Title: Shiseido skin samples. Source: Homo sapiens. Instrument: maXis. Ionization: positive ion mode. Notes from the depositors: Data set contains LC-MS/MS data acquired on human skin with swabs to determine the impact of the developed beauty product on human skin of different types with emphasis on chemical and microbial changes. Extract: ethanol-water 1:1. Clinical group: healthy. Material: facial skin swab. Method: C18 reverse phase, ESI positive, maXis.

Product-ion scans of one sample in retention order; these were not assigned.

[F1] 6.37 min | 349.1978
m/z 280.921, intensità 100.0
m/z 320.895, intensità 92.6
m/z 338.877, intensità 81.5
m/z 240.031, intensità 69.3
m/z 303.700, intensità 64.5
m/z 323.884, intensità 61.9
m/z 261.062, intensità 57.7
m/z 347.198, intensità 56.1
m/z 175.148, intensità 55.6
m/z 272.905, intensità 54.5
m/z 272.930, intensità 49.7
m/z 332.392, intensità 47.6
m/z 303.223, intensità 44.4
m/z 319.967, intensità 43.4
m/z 309.905, intensità 41.8
m/z 189.081, intensità 40.8
m/z 314.883, intensità 38.6
m/z 211.095, intensità 38.1
m/z 338.182, intensità 37.6
m/z 171.116, intensità 36.5
m/z 249.066, intensità 34.4
m/z 332.881, intensità 34.4
m/z 341.178, intensità 30.7
m/z 294.870, intensità 29.1
m/z 227.098, intensità 20.1
m/z 220.094, intensità 19.1
m/z 99.117, intensità 10.6
m/z 261.240, intensità 10.6

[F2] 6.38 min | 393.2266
m/z 393.224, intensità 100.0
m/z 255.118, intensità 16.3
m/z 211.093, intensità 7.1
m/z 175.025, intensità 5.6
m/z 352.136, intensità 5.5
m/z 189.040, intensità 5.2
m/z 264.126, intensità 5.0
m/z 189.165, intensità 4.6
m/z 207.057, intensità 4.6
m/z 167.065, intensità 4.5
m/z 314.273, intensità 4.5
m/z 326.897, intensità 4.4
m/z 232.960, intensità 4.3
m/z 333.146, intensità 4.2
m/z 101.057, intensità 4.0
m/z 263.081, intensità 4.0
m/z 386.857, intensità 3.8
m/z 209.054, intensità 3.7
m/z 333.045, intensità 3.7
m/z 219.138, intensità 3.6
m/z 209.129, intensità 3.5
m/z 307.104, intensità 3.5
m/z 161.135, intensità 3.4
m/z 351.138, intensità 3.3
m/z 247.165, intensità 3.3
m/z 235.073, intensità 3.1
m/z 259.201, intensità 3.1
m/z 234.964, intensità 2.9

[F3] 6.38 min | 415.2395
m/z 415.242, intensità 100.0
m/z 277.130, intensità 41.8
m/z 413.248, intensità 40.6
m/z 368.960, intensità 36.2
m/z 263.084, intensità 35.7
m/z 202.082, intensità 25.6
m/z 395.158, intensità 24.4
m/z 291.860, intensità 24.2
m/z 401.884, intensità 22.2
m/z 360.832, intensità 21.7
m/z 361.865, intensità 21.0
m/z 175.028, intensità 20.3
m/z 173.137, intensità 19.8
m/z 207.053, intensità 19.8
m/z 355.291, intensità 19.8
m/z 295.844, intensità 19.6
m/z 301.105, intensità 19.3
m/z 413.287, intensità 19.1
m/z 220.100, intensità 18.6
m/z 233.075, intensità 17.6
m/z 347.849, intensità 17.2
m/z 413.330, intensità 16.7
m/z 232.964, intensità 15.9
m/z 223.096, intensità 15.7
m/z 298.880, intensità 14.0
m/z 300.333, intensità 13.5
m/z 201.043, intensità 13.3
m/z 395.216, intensità 12.6

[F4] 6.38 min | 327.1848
m/z 308.907, intensità 100.0
m/z 325.195, intensità 94.3
m/z 309.910, intensità 43.1
m/z 119.083, intensità 41.9
m/z 189.161, intensità 41.5
m/z 265.896, intensità 41.1
m/z 289.110, intensità 40.6
m/z 316.200, intensità 39.0
m/z 277.176, intensità 37.8
m/z 311.317, intensità 32.9
m/z 277.099, intensità 30.1
m/z 325.283, intensità 30.1
m/z 189.038, intensità 29.7
m/z 290.896, intensità 28.9
m/z 236.048, intensità 28.1
m/z 307.102, intensità 28.1
m/z 325.240, intensità 25.2
m/z 288.078, intensità 24.8
m/z 319.739, intensità 24.0
m/z 299.098, intensità 23.2
m/z 263.077, intensità 22.8
m/z 214.133, intensità 21.1
m/z 165.167, intensità 16.7
m/z 212.925, intensità 9.8
m/z 175.022, intensità 6.1

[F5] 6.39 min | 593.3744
m/z 590.392, intensità 100.0
m/z 591.404, intensità 99.0
m/z 391.379, intensità 80.7
m/z 574.816, intensità 67.0
m/z 436.144, intensità 64.5
m/z 281.246, intensità 59.6
m/z 263.881, intensità 57.6
m/z 536.038, intensità 54.2
m/z 549.787, intensità 53.7
m/z 509.278, intensità 51.2
m/z 385.831, intensità 49.7
m/z 448.320, intensità 48.3
m/z 429.257, intensità 47.8
m/z 379.872, intensità 41.9
m/z 283.266, intensità 41.4
m/z 489.025, intensità 41.4
m/z 467.367, intensità 40.9
m/z 356.831, intensità 38.4
m/z 591.223, intensità 37.9
m/z 390.879, intensità 36.9
m/z 574.744, intensità 36.9
m/z 214.137, intensità 36.4
m/z 516.785, intensità 35.0
m/z 161.135, intensità 34.5
m/z 241.217, intensità 34.5
m/z 343.864, intensità 34.0
m/z 469.221, intensità 34.0
m/z 380.402, intensità 33.0

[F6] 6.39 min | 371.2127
m/z 233.104, intensità 100.0
m/z 263.083, intensità 72.0
m/z 173.135, intensità 58.9
m/z 305.141, intensità 57.9
m/z 369.226, intensità 55.1
m/z 220.091, intensità 54.2
m/z 253.189, intensità 54.2
m/z 322.096, intensità 50.9
m/z 317.180, intensità 50.0
m/z 251.081, intensità 48.6
m/z 211.093, intensità 45.3
m/z 369.307, intensità 44.4
m/z 195.070, intensità 39.7
m/z 290.899, intensità 39.3
m/z 216.131, intensità 35.5
m/z 266.847, intensità 35.1
m/z 297.348, intensità 33.2
m/z 154.020, intensità 31.8
m/z 245.223, intensità 31.8
m/z 161.137, intensità 31.3
m/z 291.130, intensità 30.8
m/z 248.884, intensità 30.4
m/z 189.045, intensità 29.9
m/z 245.073, intensità 29.9
m/z 147.115, intensità 28.0
m/z 337.842, intensità 26.2
m/z 299.201, intensità 24.3
m/z 181.035, intensità 22.4

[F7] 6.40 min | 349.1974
m/z 349.193, intensità 100.0
m/z 220.098, intensità 18.5
m/z 331.885, intensità 14.2
m/z 347.209, intensità 13.7
m/z 339.902, intensità 11.7
m/z 307.107, intensità 11.6
m/z 216.887, intensità 11.4
m/z 175.058, intensità 11.2
m/z 306.915, intensità 10.9
m/z 308.911, intensità 10.8
m/z 262.918, intensità 10.3
m/z 263.078, intensità 10.3
m/z 193.941, intensità 9.9
m/z 303.227, intensità 9.9
m/z 281.091, intensità 9.3
m/z 291.048, intensità 9.2
m/z 119.085, intensità 8.9
m/z 290.899, intensità 8.8
m/z 264.839, intensità 8.4
m/z 202.893, intensità 8.1
m/z 272.872, intensità 7.7
m/z 198.082, intensità 7.6
m/z 222.890, intensità 7.5
m/z 237.070, intensità 7.3
m/z 322.886, intensità 7.3
m/z 207.058, intensità 7.1
m/z 339.392, intensità 7.1
m/z 336.671, intensità 6.9

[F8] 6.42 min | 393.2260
m/z 393.224, intensità 100.0
m/z 391.229, intensità 21.6
m/z 303.239, intensità 16.1
m/z 290.202, intensità 15.9
m/z 249.120, intensità 12.9
m/z 349.190, intensità 12.4
m/z 358.217, intensità 11.8
m/z 119.111, intensità 10.8
m/z 290.107, intensità 10.5
m/z 363.874, intensità 9.9
m/z 241.200, intensità 9.7
m/z 385.088, intensità 8.9
m/z 389.162, intensità 8.9
m/z 189.041, intensità 8.3
m/z 127.073, intensità 8.1
m/z 255.067, intensità 8.1
m/z 165.121, intensità 8.0
m/z 233.065, intensità 7.9
m/z 351.129, intensità 7.9
m/z 286.134, intensità 7.8
m/z 377.137, intensità 7.7
m/z 314.919, intensità 7.6
m/z 161.062, intensità 6.9
m/z 255.836, intensità 6.7
m/z 330.845, intensità 6.4
m/z 371.877, intensità 5.8
m/z 166.986, intensità 5.2
m/z 263.087, intensità 5.1

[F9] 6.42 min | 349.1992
m/z 273.142, intensità 100.0
m/z 133.103, intensità 99.2
m/z 347.212, intensità 98.3
m/z 308.917, intensità 94.1
m/z 220.097, intensità 89.8
m/z 331.216, intensità 85.6
m/z 330.380, intensità 80.5
m/z 278.857, intensità 79.7
m/z 224.891, intensità 71.2
m/z 320.877, intensità 71.2
m/z 198.084, intensità 69.5
m/z 269.089, intensità 68.7
m/z 307.110, intensità 66.1
m/z 308.114, intensità 63.6
m/z 211.147, intensità 62.7
m/z 290.107, intensità 62.7
m/z 255.239, intensità 61.9
m/z 312.886, intensità 61.9
m/z 264.882, intensità 61.0
m/z 227.872, intensità 60.2
m/z 310.933, intensità 57.6
m/z 310.908, intensità 54.2
m/z 303.094, intensità 51.7
m/z 314.149, intensità 51.7
m/z 189.073, intensità 50.0
m/z 237.064, intensità 48.3
m/z 303.232, intensità 47.5
m/z 231.912, intensità 40.7

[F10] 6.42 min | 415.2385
m/z 415.237, intensità 100.0
m/z 283.261, intensità 73.7
m/z 233.105, intensità 23.8
m/z 307.108, intensità 22.8
m/z 327.184, intensità 17.2
m/z 385.200, intensità 16.8
m/z 286.819, intensità 15.4
m/z 399.662, intensità 15.2
m/z 291.239, intensità 14.3
m/z 392.193, intensità 13.7
m/z 413.198, intensità 13.5
m/z 396.845, intensità 11.8
m/z 221.063, intensità 11.7
m/z 362.665, intensità 11.6
m/z 263.928, intensità 11.5
m/z 350.819, intensità 11.2
m/z 392.173, intensità 10.7
m/z 333.116, intensità 10.6
m/z 368.870, intensità 10.3
m/z 255.890, intensità 10.2
m/z 291.913, intensità 10.2
m/z 256.229, intensità 9.8
m/z 272.076, intensità 9.8
m/z 401.209, intensità 9.8
m/z 328.374, intensità 9.7
m/z 368.889, intensità 9.7
m/z 395.167, intensità 9.6
m/z 293.147, intensità 9.5

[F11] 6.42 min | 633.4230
m/z 633.416, intensità 100.0
m/z 631.441, intensità 60.8
m/z 630.980, intensità 8.2
m/z 349.183, intensità 7.2
m/z 232.130, intensità 6.3
m/z 608.846, intensità 6.2
m/z 463.499, intensità 5.5
m/z 616.999, intensità 5.5
m/z 145.084, intensità 5.3
m/z 605.077, intensità 5.2
m/z 529.232, intensità 5.1
m/z 630.849, intensità 5.1
m/z 293.857, intensità 4.9
m/z 307.106, intensità 4.9
m/z 177.111, intensità 4.8
m/z 611.322, intensità 4.8
m/z 304.235, intensità 4.7
m/z 340.205, intensità 4.7
m/z 162.076, intensità 4.6
m/z 415.078, intensità 4.5
m/z 494.113, intensità 4.4
m/z 569.726, intensità 4.3
m/z 251.164, intensità 4.3
m/z 631.543, intensità 4.2
m/z 89.061, intensità 4.2
m/z 191.067, intensità 4.2
m/z 322.893, intensità 4.2
m/z 217.088, intensità 4.1

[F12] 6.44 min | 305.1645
m/z 211.207, intensità 100.0
m/z 105.072, intensità 75.1
m/z 145.015, intensità 59.6
m/z 261.926, intensità 54.0
m/z 263.078, intensità 53.4
m/z 204.878, intensità 52.2
m/z 138.155, intensità 47.8
m/z 198.088, intensità 39.7
m/z 97.102, intensità 36.0
m/z 286.924, intensità 34.1
m/z 151.110, intensità 31.0
m/z 286.089, intensità 27.3
m/z 206.981, intensità 12.4
